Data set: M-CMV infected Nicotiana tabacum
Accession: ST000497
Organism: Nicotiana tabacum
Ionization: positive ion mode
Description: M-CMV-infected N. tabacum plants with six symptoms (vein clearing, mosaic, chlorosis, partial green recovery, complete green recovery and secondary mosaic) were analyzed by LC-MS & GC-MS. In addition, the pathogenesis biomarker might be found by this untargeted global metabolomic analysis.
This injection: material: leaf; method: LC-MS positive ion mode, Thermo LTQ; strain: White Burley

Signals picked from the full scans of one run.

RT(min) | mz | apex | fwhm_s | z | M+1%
0.62 | 750.8 | 2.1e4 | 3 | - | -
0.62 | 650.8 | 2.0e4 | 3 | - | -
0.62 | 668.9 | 1.8e4 | 4 | - | -
0.62 | 564.9 | 1.6e4 | 2 | - | -
0.62 | 435.0 | 1.5e4 | 3 | - | -
0.62 | 686.7 | 1.4e4 | 5 | - | -
0.62 | 834.9 | 1.2e4 | 4 | - | -
0.62 | 436.9 | 1.2e4 | 5 | - | -
0.62 | 817.8 | 1.2e4 | 2 | - | -
0.62 | 993.6 | 1.1e4 | 2 | - | -
0.62 | 538.0 | 9.2e3 | 4 | - | -
0.63 | 702.7 | 4.3e4 | 2 | - | -
0.63 | 672.6 | 4.2e4 | 2 | - | -
0.63 | 756.8 | 4.0e4 | 2 | 1 | 43
0.63 | 656.6 | 3.7e4 | 3 | 1 | 32
0.63 | 490.9 | 3.5e4 | 2 | - | -
0.63 | 506.8 | 3.3e4 | 2 | - | -
0.63 | 406.9 | 3.3e4 | 2 | - | -
0.63 | 674.8 | 3.2e4 | 2 | - | -
0.63 | 590.7 | 2.9e4 | 5 | - | -
0.63 | 296.9 | 2.4e4 | 4 | - | -
0.63 | 704.6 | 2.4e4 | 2 | - | -
0.63 | 726.9 | 2.3e4 | 8 | - | -
0.63 | 556.9 | 2.2e4 | 2 | - | -
0.63 | 802.7 | 2.0e4 | 3 | - | -
0.63 | 472.9 | 1.9e4 | 4 | - | -
0.63 | 580.6 | 1.9e4 | 7 | - | -
0.63 | 792.6 | 1.8e4 | 3 | - | -
0.63 | 718.0 | 1.8e4 | 5 | - | -
0.63 | 804.6 | 1.4e4 | 2 | - | -
0.63 | 846.8 | 1.4e4 | 3 | - | -
0.63 | 806.8 | 1.4e4 | 2 | - | -
0.63 | 886.7 | 1.4e4 | 8 | - | -
0.63 | 640.8 | 1.3e4 | 2 | - | -
0.63 | 637.0 | 1.3e4 | 2 | - | -
0.63 | 873.4 | 1.3e4 | 3 | - | -
0.63 | 825.7 | 1.2e4 | 4 | - | -
0.63 | 857.7 | 1.0e4 | 3 | - | -
0.63 | 880.8 | 1.0e4 | 4 | - | -
0.63 | 782.4 | 8.6e3 | 2 | - | -
0.63 | 712.6 | 5.4e4 | 2 | - | -
0.63 | 794.6 | 4.6e4 | 2 | - | -
0.63 | 546.8 | 4.3e4 | 2 | - | -
0.63 | 504.9 | 3.6e4 | 2 | - | -
0.63 | 878.5 | 3.3e4 | 2 | - | -
0.63 | 191.0 | 2.9e4 | 2 | - | -
0.63 | 594.7 | 2.7e4 | 2 | - | -
0.63 | 381.0 | 2.1e4 | 3 | - | -
0.63 | 632.7 | 2.1e4 | 4 | - | -
0.63 | 838.0 | 1.8e4 | 2 | - | -
0.63 | 882.7 | 1.7e4 | 2 | - | -
0.63 | 800.5 | 1.7e4 | 3 | - | -
0.63 | 980.3 | 1.6e4 | 3 | - | -
0.63 | 678.5 | 1.6e4 | 3 | - | -
0.63 | 962.6 | 1.5e4 | 2 | 1 | 84
0.63 | 778.0 | 1.4e4 | 6 | - | -
0.63 | 844.6 | 1.4e4 | 4 | - | -
0.63 | 998.9 | 1.3e4 | 2 | - | -
0.63 | 930.5 | 1.2e4 | 2 | - | -
0.63 | 958.5 | 1.1e4 | 2 | - | -
0.63 | 905.7 | 1.1e4 | 2 | - | -
0.63 | 444.7 | 1.0e4 | 2 | - | -
0.64 | 526.7 | 5.0e4 | 1 | - | -
0.64 | 522.9 | 4.9e4 | 3 | - | -
0.64 | 690.6 | 3.9e4 | 3 | - | -
0.64 | 786.6 | 3.3e4 | 2 | - | -
0.64 | 358.9 | 3.3e4 | 2 | - | -
0.64 | 860.6 | 3.3e4 | 1 | - | -
0.64 | 700.5 | 3.3e4 | 1 | - | -
0.64 | 610.7 | 3.3e4 | 1 | 1 | 49
0.64 | 796.4 | 3.2e4 | 3 | - | -
0.64 | 620.8 | 2.8e4 | 3 | - | -
0.64 | 442.8 | 2.8e4 | 1 | - | -
0.64 | 870.5 | 2.7e4 | 1 | - | -
0.64 | 788.6 | 2.7e4 | 2 | - | -
0.64 | 694.7 | 2.7e4 | 1 | - | -
0.64 | 616.0 | 2.7e4 | 2 | - | -
0.64 | 512.8 | 2.7e4 | 5 | - | -
0.64 | 368.9 | 2.6e4 | 1 | - | -
0.64 | 275.0 | 2.5e4 | 2 | - | -
0.64 | 534.0 | 2.4e4 | 4 | - | -
0.64 | 259.0 | 2.3e4 | 3 | - | -
0.64 | 770.7 | 2.1e4 | 2 | 1 | 48
0.64 | 607.9 | 2.1e4 | 3 | - | -
0.64 | 852.4 | 2.1e4 | 3 | - | -
0.64 | 784.0 | 2.0e4 | 7 | - | -
0.64 | 528.8 | 1.9e4 | 2 | - | -
0.64 | 754.6 | 1.9e4 | 2 | - | -
0.64 | 956.4 | 1.8e4 | 2 | - | -
0.64 | 535.9 | 1.7e4 | 3 | - | -
0.64 | 862.6 | 1.7e4 | 3 | 1 | 75
0.64 | 773.8 | 1.7e4 | 4 | - | -
0.64 | 907.9 | 1.6e4 | 2 | 1 | 67
0.64 | 946.7 | 1.5e4 | 2 | - | -
0.64 | 688.7 | 1.5e4 | 2 | - | -
0.64 | 622.8 | 1.4e4 | 3 | - | -
0.64 | 909.7 | 1.3e4 | 3 | - | -
0.64 | 953.7 | 1.2e4 | 3 | - | -
0.64 | 973.2 | 1.2e4 | 3 | 1 | 88
0.64 | 869.5 | 1.1e4 | 8 | - | -
0.64 | 822.7 | 1.1e4 | 3 | - | -
0.64 | 943.5 | 1.0e4 | 2 | - | -
0.64 | 840.9 | 9.5e3 | 4 | 1 | 82
0.65 | 606.6 | 4.5e4 | 1 | - | -
0.65 | 537.0 | 4.2e4 | 3 | - | -
0.65 | 514.7 | 4.1e4 | 1 | - | -
0.65 | 596.8 | 3.8e4 | 4 | 1 | 27
0.65 | 692.8 | 3.2e4 | 1 | 1 | 51
0.65 | 285.0 | 3.0e4 | 2 | - | -
0.65 | 778.7 | 2.8e4 | 2 | - | -
0.65 | 842.7 | 2.8e4 | 5 | - | -
0.65 | 432.8 | 2.7e4 | 3 | - | -
0.65 | 452.9 | 2.6e4 | 3 | - | -
0.65 | 850.5 | 2.5e4 | 1 | - | -
0.65 | 211.1 | 2.5e4 | 3 | - | -
0.65 | 516.8 | 2.4e4 | 1 | - | -
0.65 | 586.7 | 2.1e4 | 2 | - | -
0.65 | 682.7 | 2.0e4 | 2 | - | -
0.65 | 500.9 | 2.0e4 | 1 | - | -
0.65 | 610.0 | 2.0e4 | 2 | - | -
0.65 | 662.6 | 2.0e4 | 2 | - | -
0.65 | 676.8 | 1.9e4 | 1 | - | -
0.65 | 344.9 | 1.9e4 | 5 | - | -
0.65 | 687.8 | 1.8e4 | 2 | - | -
0.65 | 575.9 | 1.8e4 | 2 | - | -
0.65 | 830.6 | 1.7e4 | 3 | - | -
0.65 | 775.8 | 1.7e4 | 3 | - | -
0.65 | 584.8 | 1.7e4 | 1 | - | -
0.65 | 614.1 | 1.6e4 | 2 | - | -
0.65 | 740.2 | 1.6e4 | 2 | - | -
0.65 | 592.7 | 1.6e4 | 2 | - | -
0.65 | 361.0 | 1.5e4 | 2 | - | -
0.65 | 108.9 | 1.5e4 | 3 | - | -
0.65 | 744.8 | 1.4e4 | 4 | - | -
0.65 | 989.6 | 1.4e4 | 3 | - | -
0.65 | 888.6 | 1.4e4 | 8 | - | -
0.65 | 898.8 | 1.4e4 | 7 | - | -
0.65 | 736.0 | 1.4e4 | 2 | - | -
0.65 | 948.7 | 1.4e4 | 6 | 1 | 77
0.65 | 722.8 | 1.3e4 | 2 | - | -
0.65 | 686.1 | 1.3e4 | 1 | - | -
0.65 | 839.3 | 1.3e4 | 3 | - | -
0.65 | 836.7 | 1.3e4 | 2 | - | -
0.65 | 730.7 | 1.3e4 | 1 | - | -
0.65 | 267.1 | 1.3e4 | 2 | - | -
0.65 | 649.8 | 1.2e4 | 4 | - | -
0.65 | 333.1 | 1.2e4 | 2 | - | -
0.65 | 729.8 | 1.2e4 | 3 | - | -
0.65 | 584.0 | 1.2e4 | 5 | - | -
0.65 | 418.9 | 1.2e4 | 3 | - | -
0.65 | 763.7 | 1.1e4 | 4 | - | -
0.65 | 897.9 | 1.1e4 | 4 | - | -
0.65 | 996.5 | 1.1e4 | 3 | - | -
0.65 | 805.7 | 1.1e4 | 2 | - | -
0.65 | 705.7 | 1.1e4 | 2 | - | -
0.65 | 669.9 | 1.0e4 | 2 | - | -
0.65 | 418.2 | 1.0e4 | 1 | - | -
0.65 | 594.1 | 9.7e3 | 1 | - | -
0.65 | 530.7 | 9.0e3 | 2 | - | -
0.65 | 144.1 | 4.9e4 | 1 | - | -
0.65 | 140.0 | 3.9e4 | 2 | - | -
0.65 | 223.2 | 3.3e4 | 2 | - | -
0.65 | 177.2 | 2.7e4 | 1 | - | -
0.65 | 265.1 | 2.4e4 | 1 | - | -
0.65 | 237.3 | 2.2e4 | 1 | - | -
0.65 | 156.1 | 2.0e4 | 2 | - | -
0.65 | 301.2 | 1.7e4 | 1 | - | -
0.65 | 174.2 | 1.5e4 | 2 | - | -
0.65 | 264.3 | 1.5e4 | 3 | - | -
0.65 | 717.6 | 1.3e4 | 3 | - | -
0.65 | 631.7 | 1.1e4 | 2 | - | -
0.66 | 304.3 | 2.9e4 | 2 | - | -
0.67 | 90.0 | 5.1e4 | 2 | - | -
0.68 | 277.2 | 2.4e4 | 2 | - | -
0.68 | 130.1 | 1.8e4 | 6 | - | -
0.68 | 276.4 | 1.0e4 | 2 | - | -
0.68 | 151.1 | 4.4e4 | 6 | - | -
0.68 | 294.9 | 4.1e4 | 2 | 1 | 16
0.68 | 306.4 | 4.0e4 | 2 | - | -
0.68 | 291.1 | 3.8e4 | 1 | - | -
0.68 | 332.2 | 2.9e4 | 2 | - | -
0.68 | 490.0 | 2.1e4 | 2 | 1 | 23
0.68 | 334.1 | 1.9e4 | 2 | - | -
0.68 | 350.2 | 1.8e4 | 3 | - | -
0.68 | 290.4 | 1.8e4 | 2 | - | -
0.68 | 337.4 | 1.8e4 | 4 | - | -
0.68 | 355.2 | 1.6e4 | 2 | - | -
0.68 | 349.3 | 1.3e4 | 2 | - | -
0.68 | 300.1 | 1.2e4 | 3 | - | -
0.68 | 305.3 | 1.0e4 | 4 | - | -
0.68 | 530.3 | 8.8e3 | 2 | - | -
0.69 | 165.1 | 1.5e4 | 9 | - | -
0.69 | 333.3 | 1.5e4 | 2 | - | -
0.70 | 145.1 | 5.1e4 | 3 | - | -
0.70 | 141.1 | 3.3e4 | 2 | - | -
0.70 | 246.3 | 2.1e4 | 2 | - | -
0.70 | 127.1 | 2.0e4 | 6 | - | -
0.70 | 258.3 | 1.8e4 | 2 | - | -
0.70 | 252.2 | 1.1e4 | 2 | - | -
0.70 | 181.1 | 4.8e4 | 31 | - | -
0.70 | 177.1 | 4.6e4 | 2 | 1 | 21
0.70 | 195.1 | 2.6e4 | 4 | - | -
0.70 | 220.1 | 2.0e4 | 4 | - | -
0.70 | 159.1 | 2.0e4 | 4 | - | -
0.70 | 97.0 | 1.3e4 | 3 | - | -
0.70 | 325.2 | 1.1e4 | 4 | - | -
0.71 | 310.2 | 3.8e4 | 3 | 1 | 26
0.71 | 192.2 | 2.7e4 | 3 | - | -
0.71 | 222.1 | 2.2e4 | 5 | - | -
0.71 | 108.1 | 1.1e4 | 8 | - | -
0.71 | 248.3 | 9.8e3 | 6 | - | -
0.72 | 180.1 | 5.4e4 | 4 | - | -
0.72 | 101.0 | 3.6e4 | 30 | - | -
0.72 | 256.2 | 1.4e4 | 3 | - | -
0.72 | 298.2 | 1.2e4 | 2 | - | -
0.72 | 396.2 | 1.2e4 | 3 | - | -
0.72 | 282.2 | 8.7e3 | 2 | - | -
0.72 | 100.1 | 4.3e4 | 2 | - | -
0.72 | 129.1 | 3.8e4 | 2 | - | -
0.73 | 161.1 | 2.6e4 | 4 | - | -
0.73 | 360.1 | 2.5e4 | 6 | - | -
0.73 | 146.1 | 2.0e4 | 4 | - | -
0.73 | 143.1 | 1.8e4 | 30 | - | -
0.73 | 358.4 | 1.5e4 | 2 | - | -
0.73 | 111.0 | 1.4e4 | 5 | - | -
0.73 | 218.1 | 1.1e4 | 2 | - | -
0.73 | 92.0 | 1.1e4 | 10 | - | -
0.74 | 132.1 | 3.4e4 | 2 | - | -
0.74 | 110.1 | 1.8e4 | 3 | - | -
0.74 | 200.1 | 1.6e4 | 7 | - | -
0.74 | 125.0 | 1.4e4 | 4 | - | -
0.74 | 394.1 | 1.3e4 | 4 | - | -
0.74 | 372.2 | 1.2e4 | 5 | - | -
0.74 | 337.3 | 1.1e4 | 2 | - | -
0.74 | 395.3 | 8.9e3 | 4 | - | -
0.75 | 234.2 | 3.3e4 | 1 | - | -
0.75 | 532.3 | 1.7e4 | 2 | 1 | 26
0.75 | 445.0 | 8.5e3 | 4 | - | -
0.76 | 370.1 | 5.4e4 | 2 | - | -
0.76 | 255.1 | 2.6e4 | 2 | - | -
0.76 | 230.5 | 2.4e4 | 2 | - | -
0.76 | 235.2 | 1.9e4 | 2 | - | -
0.76 | 251.2 | 1.4e4 | 3 | - | -
0.76 | 492.2 | 1.3e4 | 2 | 1 | 25
0.76 | 849.9 | 9.5e3 | 2 | 1 | 25
0.76 | 308.1 | 2.6e4 | 3 | - | -
0.78 | 244.2 | 1.5e4 | 2 | - | -
0.80 | 167.1 | 3.2e4 | 10 | - | -
0.80 | 271.5 | 1.7e4 | 2 | - | -
0.80 | 215.1 | 1.4e4 | 2 | - | -
0.81 | 104.0 | 4.6e4 | 2 | - | -
0.81 | 224.2 | 1.8e4 | 14 | - | -
0.81 | 401.2 | 1.3e4 | 2 | - | -
0.81 | 302.2 | 1.3e4 | 2 | - | -
0.81 | 240.2 | 1.1e4 | 7 | - | -
0.81 | 238.2 | 8.7e3 | 2 | - | -
0.81 | 401.8 | 1.5e4 | 2 | 1 | 20
0.81 | 277.3 | 1.3e4 | 6 | - | -
0.81 | 448.3 | 8.6e3 | 2 | 1 | 31
0.83 | 702.0 | 5.0e4 | 1 | - | -
0.83 | 269.2 | 2.2e4 | 2 | - | -
0.83 | 365.2 | 1.6e4 | 2 | 1 | 14
0.83 | 738.0 | 1.4e4 | 1 | 1 | 19
0.83 | 325.1 | 1.1e4 | 3 | - | -
0.83 | 396.0 | 1.1e4 | 2 | 1 | 16
0.83 | 676.9 | 3.0e4 | 1 | 1 | 19
0.83 | 669.2 | 1.0e4 | 2 | - | -
0.84 | 286.5 | 1.3e4 | 5 | - | -
0.84 | 246.3 | 2.2e4 | 4 | - | -
0.85 | 264.3 | 2.9e4 | 2 | - | -
0.85 | 306.2 | 2.0e4 | 2 | - | -
0.85 | 283.2 | 1.2e4 | 2 | - | -
0.85 | 265.2 | 1.1e4 | 2 | - | -
0.86 | 182.1 | 3.9e4 | 4 | - | -
0.86 | 244.2 | 3.7e4 | 2 | - | -
0.86 | 273.1 | 3.4e4 | 2 | - | -
0.86 | 380.0 | 2.1e4 | 2 | - | -
0.86 | 266.0 | 9.2e3 | 11 | - | -
0.87 | 247.3 | 3.2e4 | 2 | - | -
0.87 | 190.2 | 2.4e4 | 3 | - | -
0.88 | 256.1 | 4.5e4 | 2 | 1 | 24
0.88 | 162.2 | 2.8e4 | 2 | - | -
0.88 | 436.9 | 2.4e4 | 2 | - | -
0.88 | 245.2 | 1.9e4 | 2 | - | -
0.88 | 249.1 | 1.8e4 | 2 | - | -
0.88 | 197.2 | 1.1e4 | 15 | - | -
0.89 | 248.0 | 4.1e4 | 5 | - | -
0.89 | 203.1 | 3.4e4 | 2 | - | -
0.89 | 206.2 | 3.3e4 | 5 | - | -
0.89 | 157.0 | 2.6e4 | 4 | - | -
0.89 | 584.1 | 1.6e4 | 4 | - | -
0.89 | 236.2 | 1.5e4 | 2 | - | -
0.89 | 293.2 | 1.4e4 | 2 | - | -
0.89 | 250.1 | 1.1e4 | 7 | - | -
0.89 | 571.1 | 1.1e4 | 2 | 1 | 29
0.89 | 325.1 | 1.0e4 | 4 | - | -
0.89 | 320.1 | 9.5e3 | 3 | - | -
0.89 | 286.2 | 9.1e3 | 5 | - | -
0.90 | 209.0 | 1.4e4 | 3 | - | -
0.90 | 368.4 | 1.1e4 | 4 | - | -
0.90 | 307.2 | 9.3e3 | 5 | - | -
0.91 | 369.1 | 4.7e4 | 2 | 1 | 14
0.91 | 414.0 | 3.0e4 | 2 | 1 | 21
0.91 | 271.1 | 2.6e4 | 2 | - | -
0.91 | 270.1 | 1.1e4 | 2 | - | -
0.91 | 610.2 | 8.5e3 | 3 | - | -
0.91 | 220.1 | 1.5e4 | 3 | - | -
0.91 | 522.0 | 9.2e3 | 2 | 1 | 36
0.93 | 88.1 | 2.0e4 | 5 | - | -
0.94 | 284.2 | 9.8e3 | 3 | - | -
0.94 | 341.2 | 2.2e4 | 2 | 1 | 33
0.95 | 395.2 | 1.2e4 | 2 | - | -
0.96 | 396.0 | 3.1e4 | 2 | 1 | 33
0.96 | 235.0 | 2.7e4 | 2 | - | -
0.96 | 234.2 | 2.0e4 | 2 | - | -
0.96 | 400.1 | 2.4e4 | 2 | 1 | 26
0.96 | 192.1 | 1.8e4 | 2 | - | -
0.96 | 515.4 | 1.5e4 | 2 | 1 | 28
0.97 | 220.2 | 5.0e4 | 2 | - | -
0.97 | 233.1 | 1.5e4 | 2 | - | -
0.97 | 446.3 | 8.5e3 | 3 | - | -
0.98 | 208.1 | 1.4e4 | 5 | - | -
0.99 | 186.1 | 5.3e4 | 10 | - | -
0.99 | 304.1 | 4.2e4 | 15 | - | -
0.99 | 174.1 | 2.8e4 | 3 | - | -
0.99 | 139.0 | 2.2e4 | 7 | - | -
0.99 | 86.0 | 1.0e4 | 2 | - | -
0.99 | 218.2 | 9.9e3 | 4 | - | -
1.00 | 217.2 | 2.1e4 | 3 | - | -
1.01 | 346.1 | 2.6e4 | 2 | 1 | 19
1.01 | 219.2 | 4.7e4 | 4 | - | -
1.03 | 189.2 | 1.3e4 | 3 | - | -
1.04 | 91.0 | 3.0e4 | 31 | - | -
1.04 | 253.1 | 1.2e4 | 3 | - | -
1.04 | 252.0 | 9.5e3 | 2 | - | -
1.04 | 281.1 | 9.0e3 | 15 | - | -
1.05 | 253.9 | 2.9e4 | 2 | - | -
1.05 | 128.1 | 2.8e4 | 2 | - | -
1.05 | 238.2 | 1.8e4 | 4 | 1 | 28
1.05 | 364.9 | 8.7e3 | 2 | 1 | 24
1.06 | 235.1 | 1.5e4 | 2 | - | -
1.07 | 427.0 | 4.6e4 | 2 | 1 | 33
1.07 | 296.9 | 2.6e4 | 2 | - | -
1.07 | 222.0 | 2.0e4 | 2 | - | -
1.07 | 245.1 | 1.9e4 | 2 | - | -
1.07 | 426.3 | 1.2e4 | 3 | - | -
1.07 | 233.1 | 9.1e3 | 4 | - | -
1.07 | 318.0 | 1.1e4 | 2 | - | -
1.07 | 413.9 | 9.0e3 | 2 | - | -
1.08 | 448.0 | 2.3e4 | 2 | - | -
1.08 | 243.1 | 1.8e4 | 2 | - | -
1.08 | 338.3 | 1.7e4 | 3 | - | -
1.08 | 515.4 | 9.6e3 | 3 | - | -
1.08 | 730.0 | 8.7e3 | 3 | - | -
1.09 | 120.4 | 1.3e4 | 2 | - | -
1.09 | 316.2 | 9.3e3 | 5 | - | -
1.09 | 130.1 | 3.0e4 | 2 | - | -
1.09 | 518.1 | 2.4e4 | 2 | 1 | 41
1.09 | 284.2 | 1.2e4 | 2 | - | -
1.09 | 408.4 | 9.6e3 | 2 | - | -
1.10 | 392.2 | 1.1e4 | 2 | - | -
1.11 | 451.1 | 1.8e4 | 2 | 1 | 11
1.11 | 430.2 | 1.3e4 | 3 | - | -
1.11 | 543.0 | 1.2e4 | 4 | - | -
1.11 | 509.2 | 8.9e3 | 2 | - | -
1.12 | 306.0 | 4.4e4 | 2 | - | -
1.12 | 303.8 | 4.3e4 | 3 | - | -
1.12 | 430.9 | 3.7e4 | 3 | - | -
1.12 | 306.9 | 3.1e4 | 2 | - | -
1.12 | 107.1 | 3.0e4 | 3 | - | -
1.12 | 509.9 | 2.7e4 | 2 | - | -
1.12 | 402.8 | 2.3e4 | 2 | - | -
1.12 | 415.1 | 2.3e4 | 2 | - | -
1.12 | 226.1 | 2.3e4 | 3 | - | -
1.12 | 661.3 | 2.0e4 | 2 | - | -
1.12 | 511.0 | 1.9e4 | 2 | - | -
1.12 | 513.0 | 1.7e4 | 2 | - | -
1.12 | 608.0 | 1.2e4 | 2 | 1 | 58
1.12 | 476.1 | 8.5e3 | 2 | - | -
1.12 | 175.1 | 2.5e4 | 3 | - | -
1.12 | 358.1 | 1.5e4 | 3 | - | -
1.12 | 546.0 | 1.0e4 | 3 | - | -
1.13 | 225.2 | 1.3e4 | 4 | - | -
1.13 | 449.1 | 1.0e4 | 2 | - | -
1.14 | 215.2 | 4.7e4 | 2 | 1 | 20
1.14 | 114.1 | 3.9e4 | 2 | - | -
1.14 | 391.1 | 2.0e4 | 3 | - | -
1.15 | 229.2 | 3.8e4 | 2 | 1 | 27
1.15 | 220.1 | 1.8e4 | 2 | - | -
1.15 | 197.2 | 1.1e4 | 3 | - | -
1.15 | 177.1 | 1.1e4 | 4 | - | -
1.15 | 178.1 | 9.3e3 | 2 | - | -
1.15 | 231.2 | 2.0e4 | 2 | - | -
1.15 | 206.2 | 1.8e4 | 2 | - | -
1.15 | 344.2 | 1.4e4 | 3 | 1 | 26
1.15 | 341.3 | 1.2e4 | 2 | - | -
1.16 | 286.2 | 2.7e4 | 3 | - | -
1.16 | 314.1 | 2.4e4 | 4 | - | -
1.16 | 308.3 | 1.6e4 | 2 | - | -
1.16 | 247.1 | 1.0e4 | 3 | - | -
